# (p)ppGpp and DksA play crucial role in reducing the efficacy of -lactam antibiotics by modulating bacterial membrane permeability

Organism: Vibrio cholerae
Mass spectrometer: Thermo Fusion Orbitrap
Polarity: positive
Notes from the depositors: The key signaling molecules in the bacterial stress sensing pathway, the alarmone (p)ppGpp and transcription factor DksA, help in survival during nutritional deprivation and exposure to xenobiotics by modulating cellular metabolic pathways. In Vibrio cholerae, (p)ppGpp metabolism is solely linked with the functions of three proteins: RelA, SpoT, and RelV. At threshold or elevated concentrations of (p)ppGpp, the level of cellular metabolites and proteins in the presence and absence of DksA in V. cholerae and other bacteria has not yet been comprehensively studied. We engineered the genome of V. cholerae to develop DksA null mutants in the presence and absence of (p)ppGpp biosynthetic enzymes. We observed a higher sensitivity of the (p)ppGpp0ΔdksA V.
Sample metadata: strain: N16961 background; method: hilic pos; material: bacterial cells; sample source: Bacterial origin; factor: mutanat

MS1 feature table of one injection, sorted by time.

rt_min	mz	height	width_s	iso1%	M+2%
3.90	155.0676	2.8e4	25	-	-
3.90	248.0181	1.9e4	21	-	-
3.90	157.1223	1.8e4	349	-	-
3.90	337.8777	1.3e4	23	-	-
3.90	306.1170	1.1e4	18	-	-
3.90	174.1277	1.1e4	122	-	-
3.90	758.2219	1.0e4	157	-	-
3.90	334.1120	9.6e3	18	-	-
3.90	343.0601	8.8e3	16	-	-
3.90	637.6028	8.6e3	18	-	-
3.90	474.9506	8.4e3	14	-	-
3.90	446.2611	8.3e3	9	-	-
3.90	364.8969	6.3e3	16	-	-
3.90	697.5591	5.9e3	12	-	-
3.90	514.7594	5.9e3	16	-	-
3.90	485.7432	5.8e3	18	-	-
3.90	512.7620	5.7e3	16	-	-
3.90	531.7223	5.7e3	18	-	-
3.90	529.7249	5.1e3	19	-	-
3.93	339.8751	1.1e4	21	-	-
3.93	818.3595	1.0e4	99	-	-
3.93	471.7664	9.5e3	21	-	-
3.93	247.9713	7.4e3	19	-	-
3.93	398.1435	6.5e3	18	-	-
3.93	695.5614	6.0e3	21	-	-
3.93	549.6936	5.9e3	18	-	-
3.93	711.5354	5.4e3	19	-	-
3.93	184.1809	5.0e3	12	-	-
3.96	219.0027	1.3e4	25	-	-
3.96	156.0517	1.1e4	23	-	-
3.96	448.2542	8.5e3	104	-	-
3.96	292.2200	8.0e3	202	-	-
3.96	136.1050	5.9e3	28	-	-
3.99	243.1830	2.5e4	11	24	-
3.99	271.8059	9.5e3	83	-	-
3.99	556.2754	6.7e3	143	-	-
3.99	865.5641	6.6e3	43	-	-
3.99	309.2466	6.3e3	76	-	-
3.99	950.2430	6.0e3	28	-	-
4.02	446.2385	1.8e4	167	-	-
4.02	485.3589	9.2e3	11	-	-
4.02	337.3143	7.7e3	333	-	-
4.02	423.6658	7.4e3	59	-	-
4.02	306.2639	7.0e3	76	-	-
4.02	207.1591	5.6e3	41	-	-
4.05	490.2648	1.7e4	161	-	-
4.05	883.4601	1.0e4	12	-	-
4.05	381.2174	8.6e3	159	-	-
4.05	910.3811	6.6e3	44	-	-
4.05	571.5309	6.2e3	50	-	-
4.05	141.9128	4.5e3	23	-	-
4.05	273.1672	4.5e3	12	-	-
4.08	188.8252	1.7e4	165	-	-
4.08	536.1655	1.7e4	218	-	-
4.08	610.1844	1.4e4	94	-	-
4.08	345.7385	1.2e4	57	-	-
4.08	887.4548	1.2e4	35	-	-
4.08	884.4962	9.7e3	51	-	-
4.08	926.3555	7.0e3	30	-	-
4.08	284.2949	6.8e3	130	-	-
4.08	248.0972	6.1e3	71	-	-
4.08	553.3690	5.4e3	25	-	-
4.08	764.3488	5.2e3	60	-	-
4.08	394.3468	5.2e3	20	-	-
4.08	144.1383	4.7e3	18	-	-
4.08	797.7453	4.7e3	9	-	-
4.11	353.2224	2.7e4	172	-	-
4.11	270.9382	1.3e4	12	-	-
4.11	297.1212	1.1e4	9	-	-
4.11	282.2217	1.0e4	131	-	-
4.11	309.2273	9.6e3	202	-	-
4.11	344.8708	9.6e3	14	-	-
4.11	362.8422	8.5e3	9	-	-
4.11	434.7774	8.5e3	14	-	-
4.11	436.7748	7.5e3	12	-	-
4.11	905.4258	7.5e3	34	-	-
4.11	121.0397	7.1e3	7	-	-
4.11	494.7333	6.9e3	12	-	-
4.11	158.0965	6.8e3	288	-	-
4.11	510.7073	6.8e3	14	-	-
4.11	189.8900	6.0e3	30	-	-
4.14	248.9562	3.6e4	14	-	-
4.14	367.2381	2.7e4	177	-	-
4.14	286.9121	2.1e4	14	-	-
4.14	363.7097	1.7e4	103	-	-
4.14	232.9823	1.6e4	14	-	-
4.14	282.0487	1.2e4	21	-	-
4.14	413.2171	8.7e3	105	-	-
4.14	71.0857	8.3e3	147	-	-
4.14	889.4520	8.3e3	85	-	-
4.14	220.9016	7.6e3	81	-	-
4.14	511.5749	7.5e3	92	-	-
4.14	759.2225	7.3e3	152	-	-
4.14	927.3163	6.9e3	78	-	-
4.14	664.4574	6.8e3	110	-	-
4.14	418.8035	6.7e3	12	-	-
4.14	298.7258	6.6e3	35	-	-
4.14	420.8009	6.6e3	12	-	-
4.14	569.5335	5.8e3	51	-	-
4.14	508.7100	5.4e3	11	-	-
